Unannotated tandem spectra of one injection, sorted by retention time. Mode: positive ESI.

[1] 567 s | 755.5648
99.0831 23
115.0779 25
117.0941 55
157.1083 28
175.1392 41
186.1294 32
233.1806 24
313.2101 27
331.2195 31
371.2516 32
389.2599 78
390.2691 20
445.2451 22
447.3049 100
457.3280 24
505.3457 91
506.3535 25
563.3920 91
564.3907 21
621.4370 52
622.4543 22
679.4776 54
680.4835 27
737.5220 49
752.5334 46
753.5631 57
754.0025 23

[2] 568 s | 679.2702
337.1139 52
338.1189 14
365.1458 100
366.1492 20
367.1484 4
677.4833 10

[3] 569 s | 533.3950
530.3909 2
531.4021 29
533.3951 100

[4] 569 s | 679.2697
337.1146 50
338.1147 8
365.1456 100
366.1493 26
677.4890 9

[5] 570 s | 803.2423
117.0933 1
157.1074 1
186.1314 1
226.9585 1
365.1457 2
409.2777 2
438.2975 2
438.8022 1
467.3202 2
496.3423 2
496.8473 1
501.3525 2
525.3596 2
525.8689 2
554.3801 2
563.3978 1
736.5533 2
737.5582 1
756.5291 3
757.0294 2
757.5358 2
795.5704 1
799.5231 2
799.6135 4
800.6060 4
800.9964 1
801.5711 4
803.2426 100

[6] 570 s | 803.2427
117.0932 1
157.1073 1
371.2464 2
409.7789 1
438.2973 1
467.3217 3
467.8289 2
496.3404 1
501.3515 2
502.2733 1
505.3410 2
554.3902 2
554.8962 1
583.3989 2
583.9018 1
736.5571 3
737.5521 2
756.5332 2
757.0316 2
757.5355 2
758.0366 1
795.5698 1
799.6030 2
800.4976 1
800.6060 3
801.5062 2
801.5637 4
803.2425 100

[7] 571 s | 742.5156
115.0781 1
117.0963 2
226.9556 1
265.9732 1
329.2059 1
331.2224 1
337.1201 3
338.1158 1
389.2612 2
390.2634 2
399.2194 1
447.3060 3
505.3426 1
563.3944 2
603.4301 1
621.4310 2
680.4759 2
719.5155 3
720.0189 1
720.5159 1
725.5213 3
737.5291 2
738.5449 1
739.0092 1
739.5798 7
740.0347 2
740.5918 6
742.5164 100

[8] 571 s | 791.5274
226.9629 4
337.1176 6
365.1436 7
409.2808 5
496.3460 5
554.3942 5
756.5278 25
757.0399 10
757.5389 100
758.0414 93
758.5422 54
759.0478 16
759.5434 4
787.0599 6
787.5652 41
788.0616 47
788.5716 23
789.0657 5
789.5854 14

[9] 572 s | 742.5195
115.0790 2
157.1271 1
171.1441 1
175.1374 1
226.9590 2
265.9706 1
337.1148 1
389.2642 1
399.2303 1
447.3005 1
505.3436 1
563.4065 1
621.4415 1
622.4408 1
679.4771 1
719.5116 3
720.0072 2
720.5197 1
721.0070 1
725.5181 2
725.8575 1
737.5281 2
738.5264 1
739.5832 6
740.5258 2
740.5821 4
740.9981 1
742.5164 100

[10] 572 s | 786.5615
226.9571 1
260.2440 1
337.1172 1
365.1398 2
366.1566 1
447.3053 1
466.8818 1
505.3466 1
534.8654 1
540.8058 1
563.3903 1
621.4355 1
679.4798 1
717.5258 1
756.5388 1
757.0240 1
757.5429 5
758.0421 3
758.5292 1
782.6052 1
783.5779 5
783.6149 8
783.8944 3
784.2308 2
784.5670 3
784.6154 3
784.9031 1
786.5626 100

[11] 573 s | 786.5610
117.0946 1
175.1387 1
365.1411 1
505.3475 1
563.3912 1
679.4742 1
717.5273 1
757.5369 1
758.0458 1
783.5668 2
783.6122 2
783.8959 1
784.2366 1
784.5715 1
784.6224 1
786.5614 100

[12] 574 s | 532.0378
191.0681 13
261.1551 12
529.3289 13
529.3889 36
530.3852 30
532.0354 100

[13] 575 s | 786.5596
117.0942 1
175.1378 1
389.2617 1
447.3022 1
505.3479 1
563.3903 1
621.4335 1
679.4779 1
783.6124 1
783.8930 1
784.6188 1
786.5603 100

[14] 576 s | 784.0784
115.0776 28
117.0943 84
157.1076 62
157.1270 29
175.1394 63
186.1301 47
215.1531 34
226.9576 27
233.1817 48
331.2156 41
365.1425 68
389.2627 83
429.2968 29
447.3027 97
505.3471 100
563.3908 87
621.4388 69
622.4336 32
679.4802 66
717.5165 52
737.5198 50
780.5585 25
781.5920 66

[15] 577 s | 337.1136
335.1928 10
337.1137 100

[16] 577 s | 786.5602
389.2624 1
447.3028 1
505.3468 1
563.3898 1
621.4342 1
679.4766 1
783.6146 1
786.5598 100

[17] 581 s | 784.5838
115.0783 25
117.0949 63
157.1078 37
157.1275 25
175.1377 62
186.1302 42
215.1501 34
233.1804 27
313.2086 27
331.2142 22
365.1426 36
371.2498 25
389.2625 78
447.3048 100
448.3054 26
505.3459 89
506.3486 23
563.3911 93
564.3944 27
621.4340 71
622.4406 22
679.4782 60
680.4771 27
737.5186 55
781.5458 27
781.5867 26

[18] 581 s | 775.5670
117.0936 8
175.1375 8
313.2093 5
389.2594 9
447.3092 13
505.3473 10
563.3900 10
621.4337 10
679.4794 10
737.5238 9
771.5397 19
772.0383 100
772.2960 4
772.5401 68
773.0439 27
773.5400 15

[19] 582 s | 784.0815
115.0782 37
117.0937 57
157.1082 49
157.1269 41
175.1368 63
186.1279 40
226.9590 39
233.1814 67
244.1734 36
331.2168 45
365.1437 57
389.2628 93
447.3063 95
448.3068 30
485.3586 28
503.3331 29
505.3465 90
506.3489 30
563.3939 100
564.3986 36
621.4323 75
679.4748 86
737.5262 56
738.5263 36
780.5613 37
781.5433 45

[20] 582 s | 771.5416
117.0942 4
158.9694 1
226.9568 9
233.1807 1
337.1161 3
362.9335 2
389.2633 3
414.3096 2
447.3061 2
505.3464 3
563.3884 3
621.4319 2
679.4766 2
725.5159 2
725.8505 2
726.1887 2
737.5150 1
748.5279 2
749.0347 2
768.5454 2
768.7869 2
768.8762 2
769.0392 2
769.2884 1
769.4514 6
769.5347 4
769.9482 4
771.5359 100

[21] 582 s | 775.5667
389.2629 5
447.3035 5
505.3489 4
771.5387 29
772.0370 100
772.5406 66
773.0422 25
773.5441 13

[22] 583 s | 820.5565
785.5519 11
786.0526 11
786.5591 100
787.0608 83
787.5609 52
788.0654 17
788.5674 6
802.9128 12
803.2402 12
803.5764 10
816.5863 21
817.0885 26
817.5885 11
818.5660 4

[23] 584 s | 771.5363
117.0934 1
158.9681 2
175.1394 1
200.1264 1
226.9577 6
331.2158 1
337.1156 1
362.9362 1
414.3177 1
430.9269 1
505.3452 1
621.4304 1
725.5182 1
725.8511 3
726.1866 1
748.5277 1
749.0356 1
749.5449 1
768.5319 2
768.7784 1
769.0517 1
769.2158 1
769.2913 1
769.4523 4
769.5519 2
769.9039 1
769.9556 4
771.5369 100

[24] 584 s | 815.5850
175.1387 1
226.9585 2
389.2631 2
409.2760 2
438.2986 2
447.3042 1
467.3300 1
496.3404 1
505.3457 3
554.3802 1
563.3859 1
612.4330 1
621.4266 1
679.4832 1
737.5220 1
785.5513 2
786.0603 2
786.5574 13
787.0582 7
787.5633 2
812.2440 1
812.5548 2
812.8162 2
813.0743 1
813.4846 2
813.5805 2
813.9786 2
815.5808 100

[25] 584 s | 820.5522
226.9580 4
505.3947 5
767.4475 4
785.5572 15
786.0530 6
786.5613 80
787.0609 77
787.5631 47
788.0630 16
801.8213 4
802.9082 28
803.2449 31
803.5797 14
803.9031 4
816.0776 5
816.5900 100
817.0874 95
817.5868 39
818.0884 7
818.5841 7

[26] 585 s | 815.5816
117.0936 1
157.1266 1
175.1367 1
186.1309 1
226.9557 1
331.2179 1
380.2567 1
389.2572 1
409.2791 1
447.3025 1
496.3340 1
505.3501 1
525.3643 1
563.3912 1
583.4070 1
621.4321 1
679.4738 1
737.5195 1
786.5578 2
787.0571 1
795.5693 1
796.5707 1
812.5875 1
813.0659 1
813.3174 1
813.4709 1
813.6025 1
815.5811 100

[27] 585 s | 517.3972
158.9684 4
226.9614 7
233.1209 100
235.1403 10
251.1334 5
515.3741 6
517.3950 32

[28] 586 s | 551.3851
158.9687 8
265.1468 7
337.1128 6
338.1171 9
548.4133 13
549.4173 9
551.3838 100

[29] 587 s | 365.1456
90.9788 31
158.9686 24
161.0224 3
226.9592 6
243.1065 7
300.8917 2
363.1877 3
365.1454 100

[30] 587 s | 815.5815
117.0941 1
175.1378 1
186.1290 1
337.1126 1
389.2635 1
447.3057 1
505.3464 1
563.3890 1
621.4310 1
679.4739 1
737.5206 1
815.5810 100

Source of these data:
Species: Homo sapiens
Mass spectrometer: impact
Preparation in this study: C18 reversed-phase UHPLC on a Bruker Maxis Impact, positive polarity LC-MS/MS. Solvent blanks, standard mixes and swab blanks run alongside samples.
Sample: material: Urine; method: C18 RP-UHPLC, positive mode, Bruker Maxis Impact
Project: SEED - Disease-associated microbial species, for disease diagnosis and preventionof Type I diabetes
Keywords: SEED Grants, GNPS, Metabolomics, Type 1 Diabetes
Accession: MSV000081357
